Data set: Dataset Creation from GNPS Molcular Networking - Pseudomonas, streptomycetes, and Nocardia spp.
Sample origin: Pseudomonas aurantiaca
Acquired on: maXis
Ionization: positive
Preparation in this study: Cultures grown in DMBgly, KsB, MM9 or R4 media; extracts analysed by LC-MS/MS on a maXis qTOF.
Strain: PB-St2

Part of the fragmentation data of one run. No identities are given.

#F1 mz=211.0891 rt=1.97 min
Intense, above 30% of base peak: 193.0766 / 211.0871
Moderate, 10-30%: 169.0765
Faint, below 10%: 84.9600 / 167.0605 / 170.0801 / 185.0717 / 192.0683 / 194.0797

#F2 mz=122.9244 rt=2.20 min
Intense, above 30% of base peak: 84.9601
Moderate, 10-30%: 62.9818 / 80.0497
Faint, below 10%: 60.9878 / 65.0392 / 70.0127 / 70.0528 / 78.9360 / 79.0196 / 80.9929 / 81.9351 / 88.0222 / 90.9485 / 90.9886 / 93.0531 / 94.9293 / 96.0438 / 99.9490 / 101.0044 / 102.9719 / 105.0480 / 106.0482 / 109.9463

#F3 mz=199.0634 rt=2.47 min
Intense, above 30% of base peak: 98.9844
Moderate, 10-30%: 69.0336 / 112.0504 / 114.9717
Faint, below 10%: 70.0652 / 71.0123 / 71.0494 / 72.0804 / 80.9736 / 81.0333 / 82.0420 / 85.0894 / 99.0445 / 100.9890 / 102.0915 / 106.9923 / 116.9762 / 124.9670 / 135.9453 / 176.9723 / 178.9699

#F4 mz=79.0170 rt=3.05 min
Intense, above 30% of base peak: 63.9975
Moderate, 10-30%: 62.9902
Faint, below 10%: 56.9654 / 60.9728 / 62.0178 / 64.1176 / 65.9651 / 65.9931 / 67.6108 / 72.9390

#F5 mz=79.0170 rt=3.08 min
Intense, above 30% of base peak: 63.9979
Moderate, 10-30%: 61.0117 / 65.9647
Faint, below 10%: 56.9649 / 60.9748 / 60.9836 / 61.9740 / 62.0163 / 65.9932 / 70.0113 / 72.9367

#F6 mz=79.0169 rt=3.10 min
Intense, above 30% of base peak: 63.9979 / 79.0206
Moderate, 10-30%: 61.0098 / 72.9364
Faint, below 10%: 55.9332 / 55.9824 / 56.9354 / 56.9634 / 60.9566 / 60.9725 / 62.0174 / 62.9614 / 62.9898 / 64.9994 / 65.6158 / 65.9929

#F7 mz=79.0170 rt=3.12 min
Intense, above 30% of base peak: 63.9979 / 65.9641
Moderate, 10-30%: 61.0083 / 62.0182 / 72.9362
Faint, below 10%: 49.9636 / 55.9344 / 60.9730 / 65.0009 / 70.9408

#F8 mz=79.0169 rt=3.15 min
Intense, above 30% of base peak: 63.9979
Moderate, 10-30%: 65.9654 / 70.0128 / 72.9378
Faint, below 10%: 55.9347 / 60.9730 / 60.9858 / 61.0099 / 62.9896 / 64.2476 / 73.9372

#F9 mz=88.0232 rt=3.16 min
Intense, above 30% of base peak: 70.0651 / 72.9370
Moderate, 10-30%: 55.9348 / 56.9638 / 81.9371
Faint, below 10%: 57.9352 / 60.9870 / 68.0495 / 71.0673 / 71.9403 / 73.9371 / 77.9991 / 78.9846 / 78.9972 / 80.9922 / 82.9980

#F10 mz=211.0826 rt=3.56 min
Intense, above 30% of base peak: 193.0762
Moderate, 10-30%: 169.0763 / 194.0795
Faint, below 10%: 84.9597 / 170.0792 / 185.0705 / 192.0685

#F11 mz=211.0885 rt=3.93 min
Intense, above 30% of base peak: 193.0765 / 211.0870
Moderate, 10-30%: 169.0762
Faint, below 10%: 84.9599 / 167.0612 / 170.0802 / 185.0714 / 192.0681 / 194.0797

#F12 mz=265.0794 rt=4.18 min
Intense, above 30% of base peak: 133.0503
Moderate, 10-30%: 149.0335 / 201.0203
Faint, below 10%: 61.0650 / 73.0635 / 81.0324 / 81.0689 / 84.9599 / 98.9768 / 99.0438 / 105.0548 / 107.0057 / 112.9912 / 131.0014 / 131.9740 / 136.9411 / 141.0190 / 149.0125 / 150.9751 / 151.0081 / 180.9464 / 191.0235 / 205.0883 / 209.9241 / 215.0496 / 216.9617 / 219.0538 / 221.9323 / 226.1475 / 233.0956 / 234.9481 / 238.9816 / 244.9372 / 252.9223 / 262.9926 / 263.1317

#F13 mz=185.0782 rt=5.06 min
Intense, above 30% of base peak: 97.9691 / 113.9635 / 118.9430
Moderate, 10-30%: 55.9344 / 56.9420 / 74.9526 / 84.9601 / 90.9482 / 114.9716 / 119.9496 / 128.9382 / 135.9457 / 136.9541
Faint, below 10%: 53.9386 / 69.0696 / 72.9366 / 86.0960 / 89.9408 / 91.9545 / 96.9619 / 98.9711 / 99.0032 / 100.9326 / 100.9426 / 107.9501 / 112.9763 / 115.9794 / 116.9284 / 117.9348 / 117.9808 / 128.9494 / 129.9453 / 130.0644 / 141.9583 / 145.9326 / 183.0915

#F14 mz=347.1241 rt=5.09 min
Intense, above 30% of base peak: 102.0917 / 139.0842 / 196.0963 / 347.1252
Moderate, 10-30%: 197.1016 / 217.0616 / 219.0907 / 221.1265 / 267.1317
Faint, below 10%: 95.0849 / 101.0596 / 123.1199 / 128.0828 / 128.1066 / 133.0737 / 137.0685 / 178.0845 / 187.9796 / 191.0208 / 204.9464 / 210.9372 / 211.1198 / 229.1981 / 230.9505 / 231.1564 / 237.1241 / 251.9751 / 251.9829 / 258.9647 / 268.1360 / 269.1416 / 289.1467 / 301.0377 / 304.9295 / 317.1140 / 345.1299

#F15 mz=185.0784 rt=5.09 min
Intense, above 30% of base peak: 97.9691 / 113.9644 / 118.9425
Moderate, 10-30%: 55.9344 / 72.9369 / 84.9600 / 90.9476 / 100.9318 / 114.9708 / 128.9384
Faint, below 10%: 56.9421 / 70.9421 / 74.9532 / 81.0705 / 86.0967 / 89.9396 / 95.0853 / 97.9917 / 103.9240 / 115.9805 / 116.9260 / 116.9717 / 117.9778 / 122.9707 / 124.9661 / 125.0192 / 126.9431 / 131.0014 / 131.9740 / 135.9450 / 136.9537 / 141.9583 / 159.9676 / 163.9408 / 176.9855 / 183.0910

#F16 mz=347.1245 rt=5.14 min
Intense, above 30% of base peak: 139.0848 / 196.0936 / 347.1252
Moderate, 10-30%: 102.0910
Faint, below 10%: 84.9586 / 96.0548 / 98.0670 / 152.9864 / 187.9728 / 189.0572 / 194.0779 / 197.0988 / 203.0176 / 203.0822 / 205.0167 / 206.9935 / 210.0414 / 211.0707 / 211.0943 / 211.1216 / 213.0669 / 216.0455 / 220.0606 / 226.0875 / 232.0847 / 252.0249 / 267.1071 / 267.1287 / 268.1396 / 269.0348 / 273.0566 / 286.9081 / 289.0060 / 304.9209 / 327.2246 / 331.0894

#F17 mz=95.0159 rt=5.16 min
Intense, above 30% of base peak: 71.0289 / 82.0138
Moderate, 10-30%: 56.9650 / 62.0236 / 71.9297 / 78.9839 / 80.0356 / 83.0145 / 84.0110 / 91.0139 / 93.0105
Faint, below 10%: 49.9874 / 53.0187 / 53.9387 / 55.9342 / 60.9847 / 62.9453 / 64.0030 / 66.0182 / 66.9852 / 67.0551 / 69.9830 / 71.9383 / 72.9358 / 77.0383 / 78.9985 / 79.0531 / 88.9913 / 89.9310 / 92.9303

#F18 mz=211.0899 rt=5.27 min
Intense, above 30% of base peak: 193.0762 / 211.0870
Moderate, 10-30%: 169.0763
Faint, below 10%: 84.9598 / 167.0603 / 170.0791 / 185.0717 / 192.0686 / 194.0795 / 195.0921

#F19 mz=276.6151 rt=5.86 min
Intense, above 30% of base peak: 191.0707 / 200.0757 / 210.0443 / 228.0549
Moderate, 10-30%: 71.0490 / 195.9125 / 213.9231 / 246.0654 / 257.0811
Faint, below 10%: 81.0699 / 84.9593 / 99.9865 / 110.9759 / 154.0863 / 169.0759 / 170.0161 / 188.0717 / 192.0731 / 194.0803 / 201.0787 / 202.0723 / 211.9857 / 212.9463 / 229.9941 / 230.9556 / 232.0502 / 234.0721 / 236.9390 / 239.0721 / 240.0749 / 244.0284 / 245.0881 / 254.9496 / 256.0495 / 258.0828 / 274.0587

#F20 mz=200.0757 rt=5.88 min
Intense, above 30% of base peak: 114.9716 / 181.0767
Moderate, 10-30%: 106.9924 / 117.9360 / 124.9676 / 128.9517 / 135.9461 / 182.0795 / 183.0820
Faint, below 10%: 55.9344 / 71.0490 / 72.9371 / 74.0602 / 82.0134 / 86.0968 / 90.9479 / 95.0859 / 96.9607 / 107.9511 / 112.9761 / 115.9753 / 116.9768 / 125.0024 / 130.0166 / 140.9589 / 145.9402 / 146.0620 / 146.9622 / 158.9624 / 160.0742 / 168.9657 / 174.9761 / 176.9772 / 181.9872 / 194.0649 / 198.0915

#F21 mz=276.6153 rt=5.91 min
Intense, above 30% of base peak: 191.0707 / 200.0764 / 210.0447 / 228.0546 / 246.0657
Moderate, 10-30%: 154.0864 / 169.0759 / 195.9126 / 213.9224 / 257.0813
Faint, below 10%: 70.0644 / 71.0486 / 86.0607 / 99.9865 / 110.0967 / 111.0938 / 152.9479 / 175.0951 / 183.0477 / 188.0705 / 194.0782 / 211.9847 / 221.0599 / 231.9335 / 234.0721 / 234.9503 / 235.9493 / 239.0701 / 245.0905 / 247.0690 / 256.0520 / 258.0550 / 258.0797 / 259.1072 / 274.0591 / 275.0513

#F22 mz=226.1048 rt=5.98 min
Intense, above 30% of base peak: 114.9714 / 118.9428 / 119.9502 / 124.9671 / 145.9297 / 163.9390
Moderate, 10-30%: 55.9338 / 72.9377 / 84.9593 / 85.0275 / 89.9408 / 91.0536 / 91.9562 / 95.0857 / 96.9982 / 97.9695 / 97.9903 / 113.9638 / 128.9382 / 128.9524 / 129.9458 / 135.9454 / 141.9585 / 172.0943 / 181.9528 / 183.0825 / 186.9565 / 197.0713 / 209.0724 / 210.0725 / 212.0779
Faint, below 10%: 117.9344 / 154.0861 / 182.0821 / 210.0445 / 211.0891

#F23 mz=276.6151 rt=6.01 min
Intense, above 30% of base peak: 191.0710 / 200.0763
Moderate, 10-30%: 210.0445 / 228.0551 / 246.0662
Faint, below 10%: 71.0492 / 99.9872 / 154.0871 / 169.0750 / 178.0806 / 180.0343 / 188.0716 / 192.0729 / 194.0801 / 195.9143 / 201.0783 / 202.0747 / 211.0464 / 213.9235 / 229.0586 / 234.0729 / 239.0711 / 247.0695 / 257.0837 / 258.0836 / 259.1054 / 269.1086 / 274.0611

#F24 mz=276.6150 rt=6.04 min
Intense, above 30% of base peak: 191.0711 / 200.0766 / 210.0444 / 228.0549
Moderate, 10-30%: 246.0659
Faint, below 10%: 71.0490 / 99.9858 / 147.0908 / 154.0862 / 169.0768 / 170.0110 / 184.0655 / 192.0732 / 193.9780 / 195.9119 / 201.0783 / 202.0723 / 211.0464 / 213.9227 / 229.0586 / 234.0736 / 236.9381 / 239.0717 / 256.0491 / 257.0820 / 258.0808 / 259.1031 / 261.1262 / 269.1079

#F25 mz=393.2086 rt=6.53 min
Intense, above 30% of base peak: 393.2102
Moderate, 10-30%: 238.1046
Faint, below 10%: 85.0285 / 149.0222 / 163.0282 / 182.0107 / 200.0238 / 215.0520 / 218.0316 / 228.0183 / 229.0160 / 229.0619 / 233.1249 / 235.0536 / 239.1086 / 246.9705 / 256.9642 / 258.1017 / 261.1035 / 272.0816 / 274.0595 / 294.9605 / 329.1783 / 375.1932

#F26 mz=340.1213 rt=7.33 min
Intense, above 30% of base peak: 213.0674 / 257.0273 / 303.1378 / 317.0851 / 325.1199
Moderate, 10-30%: 191.0853 / 215.0168 / 241.0626 / 269.0579 / 287.0746 / 299.0741 / 304.1415 / 335.0951
Faint, below 10%: 114.0552 / 159.0593 / 180.0510 / 184.0967 / 187.0217 / 189.0567 / 192.0884 / 197.0061 / 201.0699 / 223.0520 / 233.0271 / 258.0307 / 261.0228 / 261.1277 / 273.1271 / 275.0378 / 275.0907 / 305.1350 / 318.0876 / 319.0814 / 326.1228 / 336.0983 / 337.0932

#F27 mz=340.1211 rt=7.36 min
Intense, above 30% of base peak: 213.0672 / 257.0271 / 303.1378 / 317.0846 / 325.1198
Moderate, 10-30%: 191.0853 / 215.0165 / 269.0588 / 299.0741 / 304.1410 / 335.0953
Faint, below 10%: 114.0553 / 159.0592 / 180.0513 / 184.0975 / 187.0217 / 189.0565 / 197.0056 / 201.0701 / 214.0714 / 223.0511 / 233.0272 / 241.0620 / 258.0307 / 261.0219 / 261.1272 / 273.1272 / 275.0376 / 275.0909 / 287.0739 / 300.0777 / 305.1350 / 318.0879 / 319.0826 / 326.1223 / 336.0982

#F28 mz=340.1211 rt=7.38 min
Intense, above 30% of base peak: 191.0851 / 213.0672 / 257.0270 / 303.1379 / 317.0847 / 325.1199
Moderate, 10-30%: 215.0165 / 269.0588 / 299.0743 / 304.1410 / 335.0955
Faint, below 10%: 114.0554 / 120.0480 / 159.0592 / 180.0518 / 184.0972 / 187.0218 / 189.0565 / 197.0060 / 201.0698 / 223.0503 / 233.0273 / 241.0625 / 258.0306 / 259.0247 / 261.0219 / 261.1272 / 273.1277 / 275.0379 / 275.0890 / 287.0746 / 305.1368 / 318.0879 / 326.1233 / 336.0988 / 340.1218

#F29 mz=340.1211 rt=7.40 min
Intense, above 30% of base peak: 191.0850 / 213.0672 / 257.0273 / 303.1378 / 317.0846 / 325.1196
Moderate, 10-30%: 215.0163 / 269.0583 / 299.0742 / 304.1410 / 335.0953
Faint, below 10%: 114.0547 / 149.0739 / 159.0586 / 180.0517 / 184.0973 / 187.0215 / 192.0885 / 201.0697 / 223.0519 / 233.0275 / 241.0617 / 243.0115 / 258.0298 / 261.0221 / 261.1278 / 273.1275 / 275.0373 / 287.0739 / 300.0767 / 305.1348 / 318.0881 / 319.0816 / 326.1241 / 336.0970 / 340.1219

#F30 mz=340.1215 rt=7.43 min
Intense, above 30% of base peak: 213.0673 / 257.0275 / 303.1377 / 317.0854 / 325.1201
Moderate, 10-30%: 191.0854 / 215.0167 / 241.0620 / 269.0580 / 287.0744 / 299.0738 / 304.1410 / 335.0955
Faint, below 10%: 114.0552 / 149.0752 / 159.0586 / 180.0512 / 184.0970 / 187.0220 / 189.0562 / 201.0696 / 214.0705 / 223.0513 / 233.0280 / 258.0299 / 261.0220 / 261.1268 / 270.0656 / 273.1274 / 275.0380 / 275.0919 / 305.1362 / 318.0878 / 319.0814 / 326.1237 / 336.0975

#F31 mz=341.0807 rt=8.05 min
Intense, above 30% of base peak: 190.0179 / 208.0290 / 226.0387
Moderate, 10-30%: 110.0605 / 152.0720 / 224.0016 / 227.0428 / 300.9729 / 325.1039 / 327.0909
Faint, below 10%: 56.9651 / 72.0804 / 191.0203 / 194.0413 / 194.0802 / 196.0331 / 204.9835 / 205.9909 / 209.0317 / 209.0714 / 210.0637 / 212.0496 / 213.0670 / 215.0585 / 222.9929 / 224.0828 / 225.0869 / 228.0345 / 240.9494 / 248.0786 / 258.9589 / 265.0488 / 281.0545 / 282.9578 / 318.9803 / 326.1049

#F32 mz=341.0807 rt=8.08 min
Intense, above 30% of base peak: 190.0181 / 208.0287 / 226.0395
Moderate, 10-30%: 56.9646 / 110.0596
Faint, below 10%: 134.0589 / 152.0711 / 153.0723 / 160.0749 / 191.0202 / 194.0777 / 204.9819 / 209.0294 / 209.0722 / 210.0612 / 212.0498 / 212.0682 / 214.0447 / 222.9929 / 224.0028 / 224.0812 / 227.0423 / 230.0153 / 230.0684 / 244.0497 / 248.0758 / 266.0334 / 282.9595 / 283.0934 / 300.9707 / 318.9803 / 325.1003 / 326.0889 / 326.1086 / 327.0915 / 338.0856

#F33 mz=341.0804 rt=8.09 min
Intense, above 30% of base peak: 110.0604 / 190.0182 / 208.0289 / 226.0394
Moderate, 10-30%: 152.0708 / 191.0217 / 210.0619 / 227.0421 / 300.9707 / 326.0884
Faint, below 10%: 56.9646 / 111.0649 / 134.0592 / 192.0505 / 194.0784 / 197.0689 / 209.0324 / 209.0719 / 211.0640 / 212.0549 / 214.0463 / 222.9927 / 224.0005 / 224.0845 / 248.0764 / 250.0772 / 281.0558 / 282.9591 / 284.0740 / 301.9688 / 307.0715 / 308.0767 / 318.9810 / 325.1042 / 327.0929 / 338.0862

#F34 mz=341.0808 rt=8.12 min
Intense, above 30% of base peak: 110.0602 / 190.0182 / 208.0285 / 226.0391
Moderate, 10-30%: 152.0712 / 191.0213 / 325.1049 / 327.0920
Faint, below 10%: 56.9646 / 85.1015 / 134.0591 / 185.0552 / 192.0503 / 194.0792 / 209.0325 / 209.0720 / 210.0618 / 212.0511 / 214.0450 / 222.9961 / 223.9983 / 227.0420 / 230.0141 / 233.0496 / 241.0021 / 244.0870 / 248.0225 / 248.0768 / 266.0333 / 282.0645 / 282.9593 / 283.0963 / 285.0820 / 300.9713 / 318.9813 / 326.0889

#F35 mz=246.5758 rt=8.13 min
Intense, above 30% of base peak: 110.0603 / 190.0182 / 208.0288 / 226.0393
Moderate, 10-30%: 56.9646 / 152.0710 / 224.0012
Faint, below 10%: 93.0335 / 111.0636 / 133.0763 / 134.0591 / 153.0733 / 177.9951 / 189.1026 / 191.0212 / 205.9907 / 209.0323 / 212.0715 / 225.0047 / 227.0415 / 230.0824 / 242.0104 / 244.0492

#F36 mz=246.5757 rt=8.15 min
Intense, above 30% of base peak: 110.0603 / 190.0180 / 208.0286 / 226.0393
Moderate, 10-30%: 152.0709 / 224.0008
Faint, below 10%: 56.9646 / 93.0335 / 111.0635 / 133.0758 / 134.0596 / 177.9957 / 188.0709 / 189.1035 / 191.0208 / 205.9904 / 209.0316 / 212.0709 / 222.0056 / 227.0431 / 228.1021 / 230.0823 / 244.0491

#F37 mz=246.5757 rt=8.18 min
Intense, above 30% of base peak: 110.0604 / 190.0182 / 208.0285 / 226.0394
Moderate, 10-30%: 152.0710 / 224.0011
Faint, below 10%: 56.9651 / 111.0635 / 133.0758 / 177.9969 / 184.0768 / 188.0705 / 189.1028 / 191.0215 / 196.0065 / 205.9906 / 209.0311 / 212.0724 / 225.0033 / 227.0438 / 228.1038 / 230.0823 / 242.0109 / 244.0505

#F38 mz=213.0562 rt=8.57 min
Intense, above 30% of base peak: 211.0870
Moderate, 10-30%: 193.0764
Faint, below 10%: 84.9598 / 169.0767 / 185.0715 / 194.0797 / 197.1290

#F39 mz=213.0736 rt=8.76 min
Intense, above 30% of base peak: 193.0763 / 211.0870
Moderate, 10-30%: 169.0763 / 194.0795
Faint, below 10%: 84.9597 / 91.0543 / 170.0795 / 185.0712 / 192.0689

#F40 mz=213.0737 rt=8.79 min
Intense, above 30% of base peak: 193.0763 / 211.0869
Moderate, 10-30%: 84.9599 / 169.0764 / 194.0797
Faint, below 10%: 70.0652 / 91.0548 / 167.0604 / 170.0793 / 185.0718 / 192.0687
